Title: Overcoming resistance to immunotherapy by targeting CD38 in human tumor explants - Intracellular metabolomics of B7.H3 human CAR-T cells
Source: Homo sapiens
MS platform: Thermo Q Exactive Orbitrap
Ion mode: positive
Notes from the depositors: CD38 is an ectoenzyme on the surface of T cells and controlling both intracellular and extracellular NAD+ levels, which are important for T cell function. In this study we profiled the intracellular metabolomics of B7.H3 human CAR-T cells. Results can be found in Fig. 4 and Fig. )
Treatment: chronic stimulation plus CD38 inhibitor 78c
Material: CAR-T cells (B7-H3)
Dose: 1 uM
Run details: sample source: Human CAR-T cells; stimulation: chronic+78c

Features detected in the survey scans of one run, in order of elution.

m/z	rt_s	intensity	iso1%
285.120	493	2.8e5	-
156.040	493	2.3e5	-
158.093	494	6.7e5	-
247.129	494	4.4e5	-
107.066	494	3.5e5	-
78.037	494	3.0e5	-
171.064	495	2.3e6	-
174.063	495	2.2e6	-
286.104	495	1.2e6	13
269.077	495	8.4e5	-
194.049	495	6.7e5	-
77.028	495	4.1e5	-
173.067	495	3.9e5	-
171.070	495	3.7e5	-
174.071	495	2.9e5	-
188.036	495	2.4e5	-
271.093	497	1.1e6	14
225.087	497	2.7e5	-
180.077	498	5.7e5	-
376.086	498	3.6e5	-
209.004	499	7.4e5	-
318.080	499	2.5e5	-
137.035	500	2.1e6	-
225.048	500	2.0e6	9
163.072	500	7.2e5	-
242.077	500	3.8e5	-
121.040	500	3.3e5	-
307.040	500	3.3e5	-
164.067	500	3.2e5	-
177.088	500	2.4e5	-
158.056	501	8.0e5	-
204.087	501	5.1e5	-
151.050	501	4.1e5	-
258.064	501	3.7e5	-
134.081	502	1.6e6	-
169.061	502	1.2e6	-
181.084	502	6.3e5	-
114.055	502	4.8e5	-
179.082	502	4.7e5	-
354.103	502	4.2e5	-
